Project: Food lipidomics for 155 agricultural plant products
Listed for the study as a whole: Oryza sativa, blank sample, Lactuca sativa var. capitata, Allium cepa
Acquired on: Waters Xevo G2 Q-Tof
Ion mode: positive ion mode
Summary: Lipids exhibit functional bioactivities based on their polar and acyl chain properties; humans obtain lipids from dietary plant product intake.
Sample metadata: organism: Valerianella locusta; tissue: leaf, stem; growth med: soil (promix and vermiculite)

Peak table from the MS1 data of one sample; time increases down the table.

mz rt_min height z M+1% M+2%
284.3307 1.61 3.7e2 - - -
585.4255 1.62 6.0e2 - - -
961.0487 1.62 3.6e2 - - -
584.4203 1.62 9.1e2 - - -
181.1204 1.62 5.1e2 - - -
965.0857 1.62 3.2e2 - - -
129.1063 1.62 2.9e2 - - -
1325.0573 1.62 4.7e2 - - -
361.2191 1.62 3.7e2 - - -
403.2349 1.63 1.6e3 - - -
643.3929 1.63 4.1e2 - - -
163.0418 1.63 3.0e2 - - -
403.2289 1.63 1.6e3 - - -
998.5493 1.63 8.6e2 - - -
1325.7253 1.63 8.1e2 3 132 -
993.7768 1.63 7.4e2 - - -
425.2149 1.63 5.2e2 - - -
307.2207 1.63 3.9e2 - - -
163.0370 1.63 3.6e2 - - -
241.2053 1.63 3.5e2 - - -
273.0971 1.63 3.0e2 - - -
995.0529 1.64 8.7e2 - - -
329.1574 1.64 8.5e2 - - -
171.1506 1.64 2.9e2 - - -
600.4201 1.64 3.2e2 - - -
129.1014 1.65 5.3e2 - - -
391.2894 1.65 3.6e2 - - -
199.1711 1.65 2.7e2 - - -
149.0256 1.67 4.6e2 - - -
272.2512 1.67 4.9e2 - - -
171.1473 1.67 4.0e2 - - -
1325.3818 1.67 3.3e2 - - -
295.2061 1.67 3.0e2 - - -
602.4297 1.67 9.3e2 - - -
355.1073 1.68 5.8e2 - - -
617.4179 1.68 3.1e2 - - -
521.3401 1.68 8.0e2 - - -
118.0867 1.68 6.0e2 - - -
342.3029 1.68 3.7e2 - - -
674.4491 1.68 2.9e2 - - -
674.4184 1.69 3.5e2 - - -
585.4213 1.69 4.7e2 - - -
272.2593 1.70 7.5e2 - - -
619.4291 1.70 1.4e3 - - -
147.9329 1.70 7.7e2 - - -
181.1236 1.70 6.4e2 - - -
302.3053 1.70 5.6e2 - - -
391.2771 1.70 2.7e2 - - -
583.4189 1.70 1.5e3 - - -
600.4198 1.70 6.0e2 - - -
410.2838 1.70 3.9e2 - - -
391.2640 1.70 3.9e2 - - -
538.3431 1.71 7.2e2 - - -
521.3540 1.71 6.5e2 - - -
229.2388 1.71 5.2e2 - - -
633.4117 1.71 4.5e2 1 59 -
620.4405 1.71 3.7e2 - - -
599.4111 1.71 4.0e2 - - -
188.9570 1.72 9.6e2 - - -
615.4091 1.72 4.9e2 - - -
994.7848 1.72 3.0e2 - - -
838.5226 1.72 2.8e2 - - -
326.3766 1.72 8.2e2 - - -
672.4268 1.72 6.6e2 - - -
146.9834 1.72 3.8e2 - - -
300.2818 1.72 2.8e2 - - -
478.2917 1.73 6.1e2 - - -
1006.5569 1.74 1.0e3 - - -
994.5574 1.74 3.2e2 - - -
1008.3078 1.74 3.2e2 - - -
1006.5429 1.75 1.2e3 - - -
1011.0522 1.75 4.0e2 - - -
355.0987 1.75 3.5e2 - - -
274.1596 1.75 6.6e2 - - -
584.4185 1.75 5.2e2 - - -
840.5385 1.75 2.8e2 - - -
1344.3962 1.76 4.3e2 - - -
149.0218 1.76 2.8e2 - - -
603.4019 1.77 7.1e2 - - -
534.3668 1.79 5.8e2 - - -
402.3581 1.79 5.5e2 - - -
574.3716 1.79 5.1e2 - - -
838.5281 1.79 3.3e2 - - -
532.3450 1.79 3.0e2 - - -
518.3426 1.80 1.1e3 - - -
583.4081 1.80 8.8e2 - - -
620.4173 1.80 4.5e2 - - -
355.2882 1.80 3.6e2 - - -
241.2038 1.80 3.5e2 - - -
672.4223 1.81 7.2e2 - - -
856.5434 1.81 3.0e2 - - -
547.3730 1.81 5.9e2 - - -
170.1268 1.81 4.5e2 - - -
190.9586 1.82 7.6e2 - - -
171.1508 1.82 4.9e2 - - -
828.5072 1.82 3.8e2 - - -
241.1063 1.82 5.0e2 - - -
673.4258 1.82 3.1e2 - - -
796.5107 1.82 2.8e2 - - -
618.4049 1.82 8.9e2 - - -
181.1196 1.82 4.0e2 - - -
743.4883 1.82 2.6e2 - - -
275.2008 1.83 9.9e2 - - -
144.9821 1.83 5.2e2 - - -
468.3890 1.83 3.7e2 - - -
614.2496 1.84 6.5e2 - - -
672.4384 1.84 5.7e2 - - -
170.1297 1.84 4.9e2 - - -
241.1997 1.84 4.2e2 - - -
616.4058 1.84 3.0e2 - - -
826.5275 1.84 4.7e2 - - -
829.5208 1.84 3.7e2 - - -
799.4743 1.84 3.1e2 - - -
582.4193 1.84 2.8e2 - - -
743.4646 1.85 7.7e2 - - -
581.4301 1.85 7.3e2 - - -
813.5076 1.85 4.7e2 1 37 -
633.4224 1.85 4.0e2 - - -
615.4021 1.85 3.8e2 - - -
817.4438 1.85 2.9e2 - - -
603.4255 1.85 2.7e2 - - -
810.4909 1.85 1.3e3 - - -
619.4320 1.85 7.9e2 - - -
615.2424 1.85 7.2e2 1 58 -
118.0877 1.85 5.1e2 - - -
149.0225 1.85 3.7e2 - - -
802.4705 1.85 2.9e2 - - -
616.4180 1.85 7.7e2 1 62 -
801.4795 1.85 7.0e2 - - -
581.4116 1.85 6.8e2 - - -
811.5112 1.85 5.2e2 - - -
597.4212 1.85 4.8e2 1 49 -
817.4883 1.85 4.0e2 - - -
815.4435 1.85 3.4e2 - - -
579.4115 1.85 3.4e2 - - -
602.4318 1.86 1.2e3 1 19 -
320.2027 1.86 9.0e2 - - -
1013.0718 1.86 7.1e2 - - -
817.4576 1.86 6.1e2 - - -
796.4942 1.86 5.4e2 - - -
1013.0219 1.86 4.0e2 - - -
759.4747 1.86 3.9e2 - - -
614.2331 1.86 3.7e2 - - -
619.4235 1.86 1.1e3 - - -
828.5016 1.86 9.9e2 - - -
615.2296 1.86 7.5e2 - - -
600.4108 1.86 7.0e2 - - -
190.9555 1.86 5.1e2 - - -
833.4669 1.86 4.1e2 - - -
1077.1069 1.86 3.9e2 - - -
744.4902 1.86 3.4e2 - - -
585.4332 1.86 3.0e2 - - -
196.9994 1.86 2.7e2 - - -
813.5314 1.87 8.2e2 - - -
731.3861 1.87 5.0e2 - - -
802.4940 1.87 4.8e2 - - -
1336.3882 1.87 4.7e2 - - -
597.4059 1.87 3.8e2 - - -
1012.7977 1.87 3.7e2 2 115 -
812.5094 1.88 1.5e3 - - -
597.3956 1.88 7.2e2 - - -
147.9341 1.88 6.6e2 - - -
1006.0291 1.88 2.8e2 - - -
838.5435 1.88 2.8e2 - - -
1000.5559 1.89 8.5e2 - - -
616.4021 1.89 4.6e2 - - -
1003.5897 1.89 3.6e2 - - -
617.4262 1.89 3.6e2 - - -
741.4551 1.89 2.9e2 - - -
1006.2891 1.89 2.8e2 - - -
1339.4050 1.89 2.7e2 3 190 -
1005.5552 1.90 9.0e2 - - -
499.1167 1.90 6.7e2 - - -
391.2844 1.90 6.0e2 - - -
811.5011 1.90 4.4e2 - - -
1077.5992 1.90 2.8e2 - - -
146.9817 1.91 3.5e2 - - -
522.3495 1.92 5.4e2 - - -
144.9814 1.92 3.4e2 - - -
199.1713 1.92 3.1e2 - - -
163.0389 1.92 2.7e2 - - -
497.3381 1.92 7.1e2 - - -
190.9587 1.92 5.1e2 - - -
335.2600 1.93 9.1e2 - - -
262.2219 1.93 5.7e2 - - -
129.1024 1.93 3.8e2 - - -
149.0248 1.93 3.5e2 - - -
170.1298 1.94 6.8e2 - - -
520.3376 1.94 5.4e2 - - -
1334.0498 1.94 4.9e2 3 143 -
602.4200 1.95 1.0e3 - - -
394.2776 1.95 5.0e2 - - -
585.4195 1.95 4.4e2 - - -
391.2852 1.95 2.8e2 - - -
393.2605 1.95 1.1e3 - - -
149.9318 1.95 9.1e2 - - -
1002.0498 1.95 8.4e2 - - -
228.1306 1.95 3.1e2 - - -
274.1583 1.96 1.3e3 1 27 -
499.1190 1.96 3.5e2 - - -
519.3325 1.96 1.4e3 - - -
269.2477 1.96 4.4e2 - - -
536.3530 1.96 6.7e2 - - -
600.4315 1.96 5.9e2 - - -
355.2751 1.96 3.8e2 - - -
633.4137 1.96 3.5e2 - - -
392.2730 1.96 3.0e2 - - -
520.3430 1.96 2.9e2 - - -
703.4630 1.98 8.9e2 - - -
584.3964 1.98 7.0e2 - - -
676.4627 1.98 5.9e2 - - -
615.4012 1.98 3.8e2 - - -
603.4326 1.98 3.3e2 - - -
227.1293 1.98 1.5e3 - - -
190.9547 1.98 4.0e2 - - -
371.3006 1.98 3.0e2 - - -
616.4126 1.98 5.4e2 - - -
190.9624 1.98 4.3e2 - - -
243.2118 1.99 8.5e2 - - -
812.5219 1.99 4.9e2 - - -
828.5008 1.99 3.9e2 - - -
702.4617 1.99 1.6e3 - - -
275.2622 1.99 4.4e2 - - -
703.4741 2.00 8.3e2 - - -
602.4306 2.00 1.5e3 - - -
599.4096 2.00 7.3e2 - - -
181.1246 2.00 5.3e2 - - -
190.9567 2.00 3.9e2 - - -
1020.5456 2.00 3.5e2 - - -
786.4888 2.01 7.5e2 1 40 -
584.4186 2.01 6.2e2 - - -
690.5021 2.01 5.1e2 - - -
118.0900 2.01 4.7e2 - - -
531.3697 2.02 5.9e2 - - -
585.4363 2.02 4.1e2 - - -
786.5110 2.02 2.7e2 - - -
693.4178 2.02 6.1e2 - - -
149.0275 2.02 5.5e2 - - -
701.4557 2.02 4.2e2 - - -
660.4231 2.03 1.2e3 1 62 -
710.4473 2.03 7.0e2 - - -
715.3978 2.03 6.0e2 - - -
675.4539 2.03 4.7e2 - - -
171.1497 2.04 4.9e2 - - -
694.4098 2.04 2.9e2 - - -
583.4128 2.05 1.2e3 - - -
674.4345 2.05 6.6e2 - - -
718.4732 2.06 7.6e2 1 57 -
337.3237 2.06 7.4e2 - - -
617.4226 2.06 5.7e2 - - -
615.4341 2.06 2.7e2 - - -
691.4208 2.06 2.6e2 - - -
275.1992 2.06 1.4e3 - - -
686.4424 2.06 1.1e3 - - -
632.4372 2.07 1.1e3 1 45 -
799.4863 2.07 8.0e2 - - -
190.9556 2.07 7.2e2 - - -
149.0240 2.07 4.3e2 - - -
829.5223 2.07 4.0e2 - - -
144.9847 2.07 4.0e2 - - -
633.4603 2.07 2.7e2 - - -
147.9360 2.07 7.0e2 - - -
585.4308 2.07 6.0e2 - - -
260.2142 2.07 5.1e2 - - -
319.2978 2.07 8.5e2 - - -
354.3435 2.08 3.9e2 - - -
300.2915 2.08 3.9e2 - - -
616.4152 2.08 3.5e2 - - -
392.3100 2.08 3.1e2 - - -
646.4151 2.08 2.8e2 - - -
309.2335 2.08 2.6e2 - - -
701.4645 2.08 9.5e2 - - -
675.4398 2.08 6.2e2 - - -
799.5047 2.08 6.0e2 - - -
674.4435 2.08 5.4e2 - - -
207.1677 2.08 3.6e2 - - -
800.4748 2.08 3.0e2 - - -
600.4160 2.09 8.6e2 - - -
694.4248 2.09 2.7e2 - - -
856.5516 2.09 6.3e2 - - -
242.2475 2.09 5.2e2 - - -
676.4101 2.09 4.9e2 - - -
175.1495 2.09 3.5e2 - - -
694.4397 2.09 3.4e2 - - -
828.5167 2.09 3.1e2 - - -
600.4085 2.10 8.8e2 - - -
583.4324 2.10 2.9e2 - - -
715.3801 2.10 6.7e2 - - -
673.2810 2.10 3.3e2 - - -
600.4478 2.10 2.8e2 - - -
845.5152 2.11 3.6e2 - - -
905.4896 2.11 3.4e2 1 34 -
375.2709 2.11 3.0e2 - - -
583.4068 2.11 1.0e3 - - -
609.4638 2.11 5.3e2 - - -
772.4686 2.11 4.9e2 - - -
118.0870 2.11 3.8e2 - - -
610.4442 2.11 3.2e2 - - -
773.5121 2.11 2.6e2 - - -
798.4751 2.12 9.4e2 - - -
147.9328 2.12 8.4e2 - - -
312.3588 2.12 6.9e2 - - -
621.4520 2.12 5.8e2 - - -
857.5259 2.12 5.4e2 - - -
599.4159 2.12 3.9e2 - - -
358.3663 2.12 3.8e2 - - -
690.4968 2.12 3.6e2 - - -
824.5267 2.12 3.2e2 - - -
757.4380 2.12 2.7e2 - - -
901.5243 2.12 2.6e2 - - -
771.5000 2.13 1.5e3 - - -
838.5048 2.13 7.6e2 - - -
830.5055 2.13 4.4e2 - - -
724.4530 2.13 3.5e2 - - -
856.5405 2.14 1.5e3 1 50 -
838.5272 2.14 1.2e3 1 46 -
609.4509 2.14 1.2e3 - - -
1196.6409 2.14 7.1e2 - - -
829.4844 2.14 5.4e2 - - -
171.1460 2.14 3.9e2 - - -
752.4669 2.14 3.4e2 - - -
1131.7454 2.14 2.8e2 - - -
1194.6341 2.15 1.6e3 - - -
658.4095 2.15 1.2e3 1 41 15
624.4312 2.15 6.1e2 - - -
861.4802 2.15 4.3e2 - - -
843.4909 2.15 4.1e2 - - -
144.9802 2.15 3.4e2 - - -
588.3604 2.16 1.4e3 - - -
625.4540 2.16 6.4e2 - - -
633.4026 2.16 4.8e2 - - -
393.2790 2.16 4.3e2 - - -
567.2592 2.16 4.0e2 - - -
615.3872 2.16 3.2e2 - - -
823.5493 2.16 2.8e2 - - -
567.3130 2.17 7.2e2 - - -
389.2711 2.17 3.5e2 - - -
599.4259 2.18 4.3e2 - - -
797.5211 2.18 4.0e2 - - -
826.5201 2.18 3.0e2 - - -
149.0313 2.19 2.7e2 - - -
356.2914 2.20 4.7e2 - - -
616.4131 2.21 3.9e2 - - -
712.4727 2.21 3.5e2 - - -
845.5114 2.21 3.1e2 - - -
149.0233 2.23 9.2e2 - - -
603.4436 2.23 4.2e2 - - -
300.2863 2.23 4.2e2 - - -
617.4214 2.24 1.3e3 - - -
283.2847 2.24 8.6e2 - - -
188.9606 2.24 7.5e2 - - -
797.5145 2.24 6.0e2 - - -
569.3862 2.24 3.8e2 - - -
700.4644 2.24 3.6e2 - - -
599.4097 2.25 1.3e3 - - -
311.2458 2.25 2.8e2 - - -
337.2699 2.27 1.3e3 - - -
812.4952 2.27 1.2e3 - - -
372.3095 2.27 7.0e2 - - -
163.0387 2.27 3.8e2 - - -
461.3625 2.27 3.2e2 - - -
185.1181 2.28 1.2e3 - - -
663.4448 2.28 7.8e2 - - -
650.4244 2.28 5.2e2 - - -
373.3103 2.28 3.8e2 - - -
799.4639 2.28 3.5e2 - - -
352.3226 2.29 5.4e2 - - -
589.2404 2.29 4.6e2 - - -
802.4979 2.29 4.5e2 - - -
794.5078 2.29 3.5e2 - - -
660.4550 2.29 3.1e2 - - -
720.4789 2.30 1.5e3 - - -
813.5236 2.30 1.1e3 - - -
629.4578 2.30 6.5e2 - - -
841.5352 2.30 3.2e2 - - -
139.0494 2.30 3.0e2 - - -
802.4694 2.31 5.9e2 1 29 -
660.4943 2.31 4.0e2 - - -
171.1493 2.31 3.8e2 - - -
335.2441 2.31 3.6e2 - - -
118.0874 2.31 3.4e2 - - -
479.3801 2.31 2.6e2 - - -
591.2619 2.32 5.1e2 - - -
660.4692 2.32 4.8e2 - - -
629.4501 2.32 4.1e2 - - -
794.4520 2.32 3.2e2 - - -
798.5449 2.32 2.6e2 - - -
594.2694 2.33 1.2e3 - - -
812.5300 2.33 1.1e3 - - -
650.4371 2.33 5.1e2 - - -
603.4187 2.33 4.8e2 - - -
271.2739 2.33 3.8e2 - - -
816.5098 2.33 3.3e2 - - -
822.5463 2.33 2.9e2 - - -
323.2429 2.33 2.8e2 - - -
726.4756 2.33 6.4e2 - - -
813.5102 2.33 5.9e2 - - -
647.4724 2.33 5.8e2 - - -
732.4546 2.33 4.9e2 - - -
838.5481 2.33 3.8e2 - - -
